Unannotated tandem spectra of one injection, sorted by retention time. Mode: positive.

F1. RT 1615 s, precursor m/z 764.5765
746.6298 1.00
745.5760 0.40
623.5543 0.36
721.7404 0.13
703.9478 0.11
663.4311 0.11
722.6007 0.10
507.5173 0.09
493.3646 0.08
704.7545 0.08

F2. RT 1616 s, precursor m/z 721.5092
703.6996 1.00
184.1676 0.32
702.6241 0.30
437.3589 0.27
663.8403 0.26
704.5895 0.24
623.4310 0.22
661.2117 0.20
639.2272 0.20
662.9636 0.19

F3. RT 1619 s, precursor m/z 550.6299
550.6343 1.00
550.5422 0.23
549.5247 0.09
550.4624 0.02

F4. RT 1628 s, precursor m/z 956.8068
657.5295 1.00
718.6729 0.77
938.7791 0.61
478.4446 0.55
496.2722 0.34
658.6450 0.32
700.6318 0.32
938.0187 0.25
910.6742 0.24
874.8480 0.16

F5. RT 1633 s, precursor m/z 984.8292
984.8326 1.00
732.5919 0.03
967.0174 0.03
938.8183 0.03
731.6224 0.02
720.6298 0.02
965.9533 0.02
719.6693 0.02
926.8929 0.01
967.8885 0.01

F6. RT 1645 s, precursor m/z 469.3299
329.1765 1.00
411.2544 0.14
387.1526 0.14
451.4153 0.10
343.3564 0.06
282.9474 0.05
409.2447 0.05
427.1869 0.04
373.3527 0.04
357.1815 0.03

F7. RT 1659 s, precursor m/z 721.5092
703.7366 1.00
702.8403 0.64
184.0358 0.55
364.4032 0.47
597.5463 0.34
623.5754 0.32
437.2867 0.30
662.8234 0.27
397.2516 0.26
382.3815 0.25

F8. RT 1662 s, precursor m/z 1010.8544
1010.8505 1.00
746.6638 0.51
504.3983 0.21
951.8998 0.16
950.8585 0.14
992.4606 0.13
827.8765 0.12
522.4401 0.11
952.9269 0.08
728.7338 0.07

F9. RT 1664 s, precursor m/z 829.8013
570.5496 1.00
523.4741 0.42
225.2222 0.13
272.2976 0.09
95.0859 0.08
109.1016 0.05
299.2593 0.03
123.1173 0.03
254.2871 0.03
135.1173 0.02

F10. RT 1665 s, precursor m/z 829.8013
523.8252 1.00
570.7783 0.99
571.3834 0.43
569.9147 0.18
812.8380 0.07

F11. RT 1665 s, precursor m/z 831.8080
572.5558 1.00
571.5526 0.82
524.4772 0.34
525.4802 0.31
570.5492 0.24
523.4736 0.12
225.2222 0.07
272.2975 0.05
95.0857 0.05
273.3008 0.04

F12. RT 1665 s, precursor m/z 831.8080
571.6511 1.00
572.6214 0.61
570.6690 0.36
524.5645 0.22
525.5610 0.13
523.5491 0.11
814.8375 0.05
813.9356 0.05
573.2809 0.03

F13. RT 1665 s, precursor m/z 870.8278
853.0406 1.00
629.1131 0.72
854.0588 0.68
812.6956 0.63
184.1846 0.63
772.8897 0.61
828.7413 0.56
541.6672 0.50
607.7115 0.50
630.4576 0.48

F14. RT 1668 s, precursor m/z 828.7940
569.8995 1.00
571.5477 0.18
523.5682 0.14
599.5759 0.13
545.5752 0.11
572.5566 0.07
828.7907 0.07
600.5742 0.05
573.5802 0.04
546.5464 0.04

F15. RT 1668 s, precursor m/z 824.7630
550.5557 1.00
551.5586 0.96
524.5516 0.70
579.5803 0.65
578.5906 0.62
525.5436 0.44
549.5195 0.30
523.5502 0.26
577.5685 0.24
552.5678 0.24

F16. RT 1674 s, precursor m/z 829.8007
571.6058 1.00
570.6381 0.55
524.5314 0.22
829.7960 0.17
523.5083 0.14
573.5278 0.09
572.4932 0.07
813.8196 0.05
574.5488 0.04
569.7200 0.03

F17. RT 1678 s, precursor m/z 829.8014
570.6301 1.00
523.5265 0.26
572.5342 0.14
569.8198 0.09
573.5420 0.07
571.4963 0.07
574.5449 0.06
829.7960 0.06
812.8578 0.04
600.5665 0.03

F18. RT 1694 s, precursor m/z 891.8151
341.3539 1.00
605.6003 0.78
338.3065 0.13
268.3010 0.07

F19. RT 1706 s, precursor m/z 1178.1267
1160.4531 1.00
841.1452 0.74
1161.4740 0.27
842.0834 0.18
1162.4222 0.16
914.2202 0.12
605.8288 0.08

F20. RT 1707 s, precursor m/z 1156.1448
605.6003 1.00
338.3067 0.20
606.6036 0.17
268.3010 0.08
1156.1437 0.04

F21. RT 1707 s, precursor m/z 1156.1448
605.6820 1.00
606.3525 0.59
338.3565 0.11
1138.2634 0.09
268.3365 0.04

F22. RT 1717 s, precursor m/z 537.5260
281.2944 1.00
225.1606 0.25
299.2245 0.23
519.3515 0.20
520.2523 0.17
477.2859 0.11
239.2640 0.10
263.2812 0.10
504.2726 0.09
123.1414 0.08

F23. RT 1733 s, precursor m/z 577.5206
577.5173 1.00
95.0860 0.73
109.1017 0.48
97.1016 0.38
135.1176 0.26
265.2541 0.24
121.1019 0.23
123.1175 0.23
239.2384 0.19
111.1173 0.18

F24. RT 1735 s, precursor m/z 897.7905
897.8004 1.00
613.5683 0.85
627.5808 0.43
641.5940 0.39
615.5739 0.31
601.5859 0.24
591.6313 0.11
599.5595 0.11
587.5438 0.07
605.6168 0.06

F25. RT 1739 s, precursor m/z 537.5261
281.2382 1.00
297.3104 0.37
225.2302 0.28
263.3084 0.24
169.1681 0.22
155.1627 0.20
239.3041 0.10
183.2104 0.08
309.3659 0.06
291.3410 0.05

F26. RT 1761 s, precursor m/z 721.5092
184.0471 1.00
703.0261 0.78
661.6315 0.54
623.7011 0.52
397.2703 0.37
663.5522 0.30
341.1927 0.26
437.2155 0.24
653.2587 0.23
638.9786 0.22

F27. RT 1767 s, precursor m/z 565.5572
309.2367 1.00
291.3630 0.60
281.1821 0.54
169.1763 0.53
183.1695 0.39
239.1956 0.35
127.1640 0.32
325.2650 0.32
197.1731 0.28
263.2839 0.27

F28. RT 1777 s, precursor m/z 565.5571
309.3011 1.00
281.2404 0.72
327.3474 0.30
547.4551 0.22
483.2446 0.15
548.3926 0.14
310.3487 0.10
297.2862 0.10
141.0496 0.10
505.4262 0.08

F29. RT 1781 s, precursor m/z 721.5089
184.1109 1.00
595.4337 0.87
623.6379 0.86
703.7230 0.85
663.2794 0.71
639.0419 0.67
185.1562 0.59
653.1414 0.54
702.7867 0.54
437.2223 0.41

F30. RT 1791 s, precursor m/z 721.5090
661.5251 1.00
703.6514 0.88
663.6227 0.66
623.6051 0.46
636.2036 0.42
685.6530 0.36
639.4589 0.33
638.8134 0.31
397.4641 0.31
184.2102 0.29

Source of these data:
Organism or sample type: Homo sapiens
MS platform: LTQ Orbitrap Velos
This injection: time: 48 h; material: cells; treatment: GFP plasmid; strain: HEK293T
Project: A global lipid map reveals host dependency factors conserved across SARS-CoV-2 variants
